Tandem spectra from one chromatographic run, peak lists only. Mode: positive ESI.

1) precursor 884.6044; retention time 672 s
884.6043|0.51
882.6266|0.04
881.7112|0.18
880.6965|0.07
557.5201|0.04
370.0880|0.04
185.1051|0.04
185.0705|0.05
184.0737|1.00
163.1453|0.04
162.9525|0.05

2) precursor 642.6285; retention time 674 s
642.6228|1.00
640.6099|0.46
558.4930|0.05
525.4256|0.05
385.3932|0.05
356.1491|0.05
353.1665|0.06
341.2674|0.06
335.3412|0.23
322.2469|0.05
319.1143|0.07
308.2957|0.05
283.1027|0.06
261.1428|0.06
194.1533|0.05
123.0774|0.06
110.0684|0.06
107.0887|0.04

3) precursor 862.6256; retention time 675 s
859.5908|0.07
858.5966|0.06
845.6287|0.09
844.6063|0.17
803.5352|0.06
538.5323|0.07
522.5017|0.10
521.5101|0.28
520.5067|1.00
503.4974|0.14
502.4972|0.21
282.2779|0.08
265.2697|0.06
264.2669|0.61
252.2741|0.06
185.0779|0.07
184.0723|0.64
146.9805|0.10

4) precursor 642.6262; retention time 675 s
642.6283|1.00
640.6106|0.40
640.4633|0.09
639.5892|0.07
584.4112|0.06
509.3255|0.06
449.3226|0.06
408.3648|0.06
336.3424|0.12
335.3410|0.27
281.1718|0.06
274.1508|0.06
270.2690|0.06
230.1438|0.07
178.0931|0.06
163.0719|0.10
122.0915|0.06
112.0877|0.06

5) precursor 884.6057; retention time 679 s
884.6015|1.00
882.7382|0.02
881.7169|0.06
880.7111|0.05
805.6756|0.02
701.5312|0.02
627.5118|0.02
441.2075|0.02
358.1542|0.02
283.0227|0.02
267.1154|0.02
263.1215|0.02
236.1254|0.02
211.0810|0.02
185.0699|0.03
184.0714|0.44
146.9795|0.04

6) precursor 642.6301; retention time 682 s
642.6285|1.00
640.6104|0.08
487.3951|0.02
336.3455|0.03
335.3391|0.21
319.2319|0.03
271.1547|0.02
266.1105|0.03
255.1261|0.03
238.0774|0.02
209.0806|0.02
205.0937|0.04
193.0822|0.04
191.1654|0.02
165.1583|0.02
125.1297|0.03
125.0592|0.03
121.0662|0.02

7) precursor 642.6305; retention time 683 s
642.6279|1.00
640.6090|0.18
575.4783|0.03
517.3506|0.04
337.2818|0.03
336.3438|0.11
335.3403|0.27
311.1948|0.04
311.1366|0.05
308.3053|0.04
307.1565|0.03
298.1741|0.04
264.2717|0.04
255.2268|0.06
237.1055|0.03
212.1384|0.04
151.0712|0.04
123.0774|0.05

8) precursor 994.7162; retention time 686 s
994.7198|1.00
992.7009|0.05
991.7491|0.03
797.6249|0.03
794.6128|0.03
742.5535|0.03
740.6581|0.03
667.6344|0.03
573.3862|0.04
552.5264|0.03
521.5161|0.03
485.2594|0.04
421.3246|0.03
401.1743|0.03
355.0707|0.03
353.2320|0.03
184.0701|0.04
181.0827|0.03

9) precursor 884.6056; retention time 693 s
884.6039|1.00
882.7029|0.01
881.7203|0.01
880.7092|0.01
825.5272|0.01
452.3275|0.01
364.2054|0.01
293.1772|0.01
237.1249|0.01
185.0757|0.06
184.1030|0.01
184.0723|0.19

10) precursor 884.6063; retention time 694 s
884.6048|1.00
882.7197|0.01
881.7198|0.01
880.7104|0.02
186.0751|0.01
184.0727|0.19

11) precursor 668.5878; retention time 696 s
668.5956|1.00
630.3597|0.11
629.3733|0.11
451.2244|0.09
365.1638|0.09
347.1335|0.09
311.1943|0.09
307.1835|0.09
305.1380|0.10
283.1141|0.09
273.1516|0.11
255.1177|0.09
193.0799|0.09
177.0910|0.11
173.1179|0.09
137.0536|0.10
123.0432|0.22
97.0743|0.09

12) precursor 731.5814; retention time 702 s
589.5555|0.05
339.2870|0.17
337.2697|0.11
185.0774|0.04
184.0730|1.00

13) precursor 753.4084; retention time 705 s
713.3839|0.07
712.3831|0.37
711.3790|0.89
710.3855|0.77
709.3804|1.00
613.5560|0.05
390.2782|0.08
387.2925|0.05
361.2751|0.13
339.2878|0.05
184.0732|0.32
164.0082|0.04

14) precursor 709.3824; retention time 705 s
707.5689|0.09
707.1824|0.08
706.6317|0.05
706.5825|0.06
647.3990|0.05
541.4625|0.05
393.1846|0.05
350.2113|0.05
306.1371|0.05
277.2019|0.05
265.1766|0.05
264.2630|0.05
235.1246|0.05
186.0812|0.19
185.0777|0.13
184.0744|1.00
123.0396|0.05
98.9832|0.07

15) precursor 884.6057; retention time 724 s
884.6047|1.00
882.7152|0.01
881.7261|0.01
880.7027|0.01
823.5297|0.01
759.5349|0.01
557.5378|0.01
546.5120|0.01
296.1175|0.01
186.0744|0.01
185.0743|0.01
184.0735|0.11

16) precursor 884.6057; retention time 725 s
884.6047|1.00
881.7210|0.01
880.7082|0.01
742.5556|0.01
546.5276|0.01
503.3051|0.01
195.0579|0.01
185.0795|0.01
184.0718|0.09
146.9799|0.01

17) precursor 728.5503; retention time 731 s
725.5505|0.13
669.4484|0.10
667.4837|0.19
666.4780|0.14
545.4479|0.07
543.4952|0.15
542.4879|0.20
392.2899|0.09
363.2865|0.11
362.2759|0.10
361.2723|0.08
339.2877|0.48
337.2738|0.46
279.2701|0.08
203.1762|0.09
184.0730|1.00
146.9809|0.21
86.0952|0.08

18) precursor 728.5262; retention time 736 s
669.4473|0.07
667.4941|0.06
666.4753|0.06
545.4550|0.13
543.4902|0.11
542.4899|0.11
523.4698|0.05
361.2698|0.06
339.2888|0.15
337.2735|0.09
184.0728|1.00
146.9814|0.14

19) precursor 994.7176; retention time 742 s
994.7113|1.00
992.7067|0.04
845.6147|0.03
824.6418|0.03
793.6267|0.04
793.5552|0.03
792.7678|0.04
792.5783|0.09
768.5917|0.08
767.5781|0.04
766.5866|0.09
764.5500|0.03
707.4966|0.04
581.5626|0.03
522.5039|0.04
521.5089|0.05
184.0716|0.03
146.9867|0.03

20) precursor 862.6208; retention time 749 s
860.6116|0.07
845.6147|0.09
844.6141|0.20
801.5704|0.08
541.5417|0.07
540.5282|0.26
522.5172|0.30
521.5107|0.35
520.5059|1.00
504.5053|0.07
502.5020|0.18
284.2911|0.08
283.2827|0.07
282.2760|0.15
265.2667|0.08
264.2696|0.68
252.2709|0.07
184.0722|0.33

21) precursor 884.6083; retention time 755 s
884.6048|1.00
882.7273|0.03
881.7070|0.04
880.7186|0.03
782.5887|0.02
737.5052|0.02
709.5193|0.02
557.5271|0.02
523.2856|0.02
491.2785|0.02
450.2432|0.02
390.2040|0.02
351.1805|0.02
283.1108|0.02
263.2336|0.03
185.0761|0.03
184.0736|0.32
146.9810|0.02

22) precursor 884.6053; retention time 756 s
884.6068|1.00
882.6237|0.06
881.6901|0.05
880.7090|0.03
870.6880|0.03
867.6841|0.04
827.5430|0.03
826.5418|0.03
818.5889|0.05
699.5394|0.03
543.5196|0.04
305.0122|0.03
283.1481|0.03
265.2722|0.03
207.0944|0.03
185.0734|0.08
184.1030|0.05
184.0715|0.45

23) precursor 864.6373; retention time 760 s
844.6096|0.09
792.5758|0.08
543.5386|0.08
541.5367|0.25
540.5276|0.82
523.5280|0.38
522.5222|1.00
521.4999|0.18
520.5029|0.57
502.5063|0.18
302.3034|0.15
284.2913|0.13
282.2766|0.12
265.2678|0.14
264.2669|0.43
256.2667|0.14
184.0722|0.30
165.1308|0.08

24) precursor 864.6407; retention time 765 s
864.6332|0.12
862.6460|0.22
845.6370|0.12
844.6213|0.19
792.5876|0.11
541.5403|0.50
540.5279|0.62
523.5225|0.43
522.5221|0.77
521.5107|0.21
520.5100|0.48
329.1586|0.29
325.1621|0.30
323.1919|0.11
282.2836|0.13
264.2689|0.74
184.0716|1.00
146.9779|0.11

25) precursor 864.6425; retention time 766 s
862.6355|0.20
861.6129|0.15
793.5988|0.12
541.5353|0.34
540.5347|1.00
523.5327|0.20
522.5273|0.50
521.5098|0.26
520.5084|0.53
426.2502|0.12
329.1547|0.28
327.1912|0.14
302.3004|0.17
284.2976|0.18
265.2705|0.17
264.2690|0.53
252.2676|0.18
184.0737|0.89

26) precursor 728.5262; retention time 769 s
728.5258|0.08
669.4476|0.07
667.4765|0.08
666.4849|0.04
546.4534|0.04
545.4501|0.06
542.4868|0.07
524.4749|0.04
523.4684|0.08
339.2879|0.11
337.2746|0.10
184.0729|1.00
146.9805|0.14

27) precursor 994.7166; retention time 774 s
994.7206|1.00
992.7014|0.22
819.6031|0.03
810.5611|0.03
808.5824|0.08
796.5834|0.05
794.5982|0.06
792.5944|0.12
783.5714|0.05
782.5650|0.08
780.5511|0.05
767.5759|0.06
766.5680|0.12
742.5784|0.04
740.5461|0.05
706.5459|0.03
697.5279|0.03
311.1922|0.03

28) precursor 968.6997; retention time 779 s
968.7090|0.61
966.6852|0.35
955.7233|0.12
954.7277|0.32
953.7142|0.13
793.5943|0.20
782.5577|0.11
768.5845|0.26
766.5739|0.47
754.5735|0.11
707.4936|0.17
630.6133|1.00
629.6093|0.24
628.6066|0.30
612.6100|0.17
523.5150|0.12
265.2724|0.15
264.2678|0.93

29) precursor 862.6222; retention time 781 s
860.6066|0.17
845.6093|0.14
794.6007|0.14
792.5905|0.33
733.5211|0.16
541.5343|0.26
540.5322|0.39
523.5266|0.20
522.5219|0.55
521.5054|0.19
520.5072|0.66
503.4980|0.18
502.4956|0.21
302.3052|0.16
284.2958|0.14
282.2782|0.19
264.2708|0.47
184.0731|1.00

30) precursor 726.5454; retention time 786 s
687.4389|0.11
686.4372|0.48
685.4352|1.00
669.4546|0.14
667.4863|0.22
666.4808|0.13
545.4543|0.12
543.4924|0.12
542.4902|0.43
364.2582|0.15
363.2838|0.16
362.2738|0.18
361.2716|0.55
339.2889|0.14
337.2721|0.47
279.2662|0.14
184.0727|0.30
146.9815|0.39

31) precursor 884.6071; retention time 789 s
884.6021|0.43
882.5013|0.04
881.7141|0.10
880.7270|0.08
880.6564|0.05
819.6410|0.05
818.6010|0.06
818.5524|0.05
770.6106|0.08
557.5366|0.07
283.0213|0.05
223.1168|0.05
223.0898|0.05
222.1384|0.05
200.1350|0.04
185.1221|0.05
185.0763|0.07
184.0737|1.00

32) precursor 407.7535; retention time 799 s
355.1893|0.42
354.1874|0.12
353.1756|0.20
347.1877|0.20
337.1786|0.23
336.1659|0.16
335.1642|1.00
333.1527|0.15
329.1730|0.14
256.0011|0.22
239.2336|0.12
213.0413|0.14
189.0049|0.14
184.0722|0.45
181.0239|0.12
163.0137|0.40
147.0090|0.12
124.9981|0.20

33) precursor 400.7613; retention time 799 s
390.2544|0.09
355.1931|0.14
353.1764|0.10
335.1652|0.23
274.0050|0.16
266.0721|0.08
265.2747|0.08
264.2683|0.15
255.9992|0.11
237.9877|0.08
228.0315|0.08
217.0386|0.08
213.0587|0.11
184.0734|1.00
167.0178|0.10
124.9965|0.08
104.1075|0.13
86.0985|0.11

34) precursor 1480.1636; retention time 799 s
1480.1666|1.00
1478.1497|0.80
1477.1316|0.29
762.5859|0.10
761.5800|0.17
760.5851|0.58
759.5595|0.17
758.5717|0.53
756.5604|0.15
744.5974|0.12
736.5508|0.10
735.5660|0.23
734.5667|0.47
732.5945|0.10
720.5872|0.14
704.5796|0.10
703.5672|0.16
184.0733|0.39

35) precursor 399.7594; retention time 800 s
389.2547|0.14
379.7391|0.09
371.2529|0.09
370.2517|0.19
357.2245|0.08
355.1915|0.32
353.1730|0.19
346.2241|0.13
335.1647|0.31
333.1504|0.10
274.0098|0.25
264.2707|0.11
256.0023|0.41
237.0628|0.08
189.0038|0.12
184.0724|1.00
163.0161|0.14
104.1101|0.11

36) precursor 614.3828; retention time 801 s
522.5151|0.08
521.5201|0.18
520.5088|0.62
504.5076|0.09
503.5003|0.20
502.4945|0.24
366.1370|0.16
282.2787|0.10
266.2718|0.08
265.2754|0.17
264.2681|0.71
204.0850|0.38
186.0752|0.28
169.0681|0.08
168.0645|0.64
140.0689|0.10
139.0568|0.16
138.0547|1.00

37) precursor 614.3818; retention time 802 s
597.6639|0.07
522.5097|0.10
521.5103|0.21
520.5068|0.46
505.5036|0.07
503.4971|0.09
502.4934|0.15
366.1358|0.36
282.2746|0.10
265.2690|0.27
264.2682|1.00
252.2705|0.10
204.0872|0.63
186.0779|0.11
168.0666|0.33
144.0698|0.10
139.0556|0.11
138.0542|0.65

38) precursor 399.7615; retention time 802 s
388.2581|0.25
379.7510|0.14
379.2499|0.12
371.7498|0.14
370.2491|0.14
355.1947|0.53
353.1921|0.15
337.2041|0.21
335.1650|0.17
319.1965|0.17
312.0272|0.20
274.0138|0.29
264.2676|0.34
257.0086|0.20
256.0037|0.75
184.0744|1.00
163.0163|0.16
124.9981|0.14

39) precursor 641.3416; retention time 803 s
633.3467|0.14
596.8618|0.17
551.3096|0.13
521.5060|0.13
520.5073|0.41
502.4912|0.37
420.0623|1.00
381.0288|0.15
380.0363|0.16
379.0381|0.21
369.1507|0.12
366.1381|0.71
276.9988|0.12
265.2700|0.14
264.2675|0.76
204.0869|0.26
168.0652|0.29
138.0564|0.37

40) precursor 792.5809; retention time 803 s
606.5530|0.13
605.5485|0.24
185.0772|0.10
184.0728|1.00

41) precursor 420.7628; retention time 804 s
358.2371|0.12
357.2348|0.33
357.1987|0.11
355.1918|1.00
353.1753|0.26
347.1881|0.14
340.2211|0.36
339.2186|0.84
337.1868|0.31
336.1798|0.12
335.1687|0.60
333.1540|0.20
331.2127|0.22
321.2156|0.10
268.1498|0.10
184.0722|0.25
163.0129|0.16
124.9987|0.17

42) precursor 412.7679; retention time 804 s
359.2412|0.16
357.2347|0.70
355.2108|0.24
355.1931|0.23
353.1778|0.32
347.1870|0.21
341.2283|0.19
340.2237|0.30
339.2171|1.00
337.2050|0.73
335.1631|0.30
327.1573|0.21
321.2142|0.24
198.9669|0.16
190.9592|0.22
184.0739|0.24
162.9463|0.24
125.0000|0.17

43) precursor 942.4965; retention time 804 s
862.6143|0.12
845.6326|0.11
844.6059|0.17
659.2415|0.16
658.2393|0.14
657.2344|0.88
602.5769|0.14
569.2180|0.14
528.2011|0.11
521.5093|0.25
520.5093|0.35
367.1534|0.13
366.1365|1.00
292.1019|0.24
274.0894|0.22
264.2698|0.12
204.0862|0.19
184.0754|0.11

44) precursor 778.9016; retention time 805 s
778.8943|0.09
776.6553|0.14
775.6260|0.14
769.8981|0.17
695.1770|0.14
639.5669|0.11
635.5415|0.10
634.3546|0.19
633.8550|0.62
633.3542|1.00
624.3488|0.11
520.5132|0.16
392.2895|0.10
389.3013|0.32
388.2956|0.12
387.2917|0.12
361.2708|0.26
184.0727|0.66

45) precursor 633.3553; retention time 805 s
633.3535|1.00
566.6774|0.04
542.3115|0.07
542.2860|0.07
520.5095|0.08
505.8309|0.04
471.2998|0.11
450.7874|0.06
404.0816|0.07
366.1378|0.15
339.2902|0.04
292.0992|0.05
284.0826|0.05
264.2668|0.07
261.0274|0.07
186.0762|0.06
168.0612|0.10
138.0526|0.07

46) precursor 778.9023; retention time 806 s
778.9062|0.33
776.6446|0.13
776.5400|0.12
770.4133|0.18
769.8902|0.11
723.4916|0.11
695.1880|0.19
634.3581|0.35
633.8564|0.69
633.3555|1.00
520.4961|0.11
416.2911|0.11
389.2978|0.11
387.2885|0.18
386.2758|0.12
361.2729|0.19
185.0788|0.11
184.0718|0.59

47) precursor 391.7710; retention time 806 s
380.2670|0.17
371.7618|0.31
371.2670|0.44
362.2574|0.37
361.2459|0.16
357.2307|0.30
339.2211|0.83
337.2033|1.00
322.2075|0.17
321.2072|0.25
319.1925|0.24
295.2009|0.24
264.2676|0.33
258.0400|0.18
216.9766|0.33
198.9663|0.19
184.0726|0.32
104.1073|0.17

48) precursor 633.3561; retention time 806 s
633.3563|1.00
552.8257|0.10
542.2972|0.12
493.8175|0.06
492.2968|0.09
482.8552|0.06
465.7162|0.06
434.3105|0.06
387.1940|0.06
366.1343|0.15
363.0547|0.08
321.0423|0.07
264.2659|0.28
204.0853|0.10
168.0654|0.18
139.0571|0.08
138.0534|0.31
97.0292|0.06

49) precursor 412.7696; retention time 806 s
357.2313|0.69
355.2190|0.19
355.1920|0.16
339.2210|1.00
338.2100|0.12
337.2005|0.65
335.1642|0.28
331.2164|0.17
327.1630|0.12
322.2186|0.12
321.2089|0.49
319.1887|0.26
313.1986|0.14
256.0074|0.18
213.9607|0.12
184.0733|0.28
124.9974|0.19
86.0975|0.28

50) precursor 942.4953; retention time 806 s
862.6185|0.10
844.6197|0.11
779.9080|0.09
658.2545|0.09
657.2339|0.50
602.5881|0.15
538.5165|0.13
528.1893|0.09
521.5069|0.20
520.5082|0.18
367.1426|0.18
366.1385|1.00
328.2136|0.09
293.1023|0.10
292.1024|0.30
274.0940|0.27
204.0882|0.29
168.0636|0.15

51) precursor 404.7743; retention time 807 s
359.2566|0.15
357.2271|0.26
355.1900|0.56
353.1776|0.37
347.1893|0.29
337.2014|0.60
335.1650|1.00
333.1552|0.35
331.2105|0.62
321.2132|0.22
313.2021|0.18
264.2669|0.23
216.9761|0.15
184.0786|0.21
163.0178|0.25
162.9450|0.15
124.9964|0.17
86.0984|0.15

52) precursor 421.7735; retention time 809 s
419.2474|0.12
358.2318|0.13
357.2245|0.22
355.1899|1.00
353.1872|0.10
343.2010|0.10
339.2220|0.35
338.1851|0.10
337.1783|0.38
336.1746|0.17
335.1672|0.42
331.2131|0.24
321.2112|0.14
313.0304|0.11
240.0948|0.15
163.0144|0.14
133.0995|0.09
125.0012|0.13

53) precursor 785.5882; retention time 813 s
785.5792|0.07
778.8919|0.15
778.3947|0.07
777.8871|0.10
763.8118|0.07
744.1793|0.05
641.3438|0.08
605.5526|0.17
604.5413|0.06
603.5316|0.15
522.5024|0.05
502.5058|0.06
421.0694|0.05
420.0570|0.15
366.1397|0.17
264.2681|0.06
204.0856|0.06
184.0729|1.00

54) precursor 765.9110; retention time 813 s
762.6534|0.13
762.5955|0.26
761.5873|0.12
742.3840|0.11
729.6371|0.10
710.3956|0.09
701.3503|0.11
680.4008|0.09
627.5375|0.18
625.5234|0.11
577.5185|0.11
503.7818|0.09
502.7753|0.09
293.1106|0.09
279.1684|0.12
204.0826|0.15
184.0710|1.00
166.0855|0.11

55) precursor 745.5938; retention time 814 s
745.5911|0.23
743.6707|0.05
743.3987|0.08
736.0676|0.06
733.7978|0.06
728.0022|0.05
719.7116|0.05
702.8644|0.06
606.5490|0.09
605.5458|0.25
603.5305|0.13
584.7642|0.06
535.3215|0.05
186.0751|0.09
185.1254|0.06
184.0732|1.00
136.0767|0.06
129.1022|0.12

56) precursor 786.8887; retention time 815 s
784.5747|0.13
784.0441|0.05
777.8748|0.16
765.3687|0.08
683.7910|0.05
671.3707|0.05
632.3304|0.05
624.4814|0.05
606.5516|0.06
605.5482|0.61
604.5391|0.12
603.5326|0.25
520.5096|0.11
420.0575|0.07
418.0636|0.08
366.1379|0.13
185.0838|0.05
184.0727|1.00

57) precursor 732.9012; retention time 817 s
721.3978|0.09
679.8463|0.12
647.7988|0.09
645.5097|0.10
633.9726|0.11
618.9968|0.13
617.9839|0.09
604.8307|0.10
603.6887|0.10
592.4972|0.11
589.3821|0.10
527.7477|0.10
484.8466|0.09
475.7480|0.09
339.2880|0.21
233.1620|0.12
184.0712|1.00
120.0866|0.10

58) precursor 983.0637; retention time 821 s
975.4598|0.08
929.9622|0.08
923.0172|0.48
922.0122|1.00
909.7736|0.08
749.9319|0.08
721.4013|0.08
702.7700|0.09
696.7647|0.08
683.3316|0.08
634.8266|0.07
441.1065|0.07
439.9426|0.08
415.4889|0.08
390.7324|0.09
323.2540|0.08
297.1201|0.09
268.9387|0.10

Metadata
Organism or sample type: Homo sapiens
MS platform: maXis
Run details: clinical group: cystic fibrosis; material: sputum; extract: ethyl acetate and methanol; method: Bruker maXis Impact II, C18 reversed-phase LC-MS/MS
Data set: Longitudinal CF Sputum Samples
Tags: Cystic Fibrosis
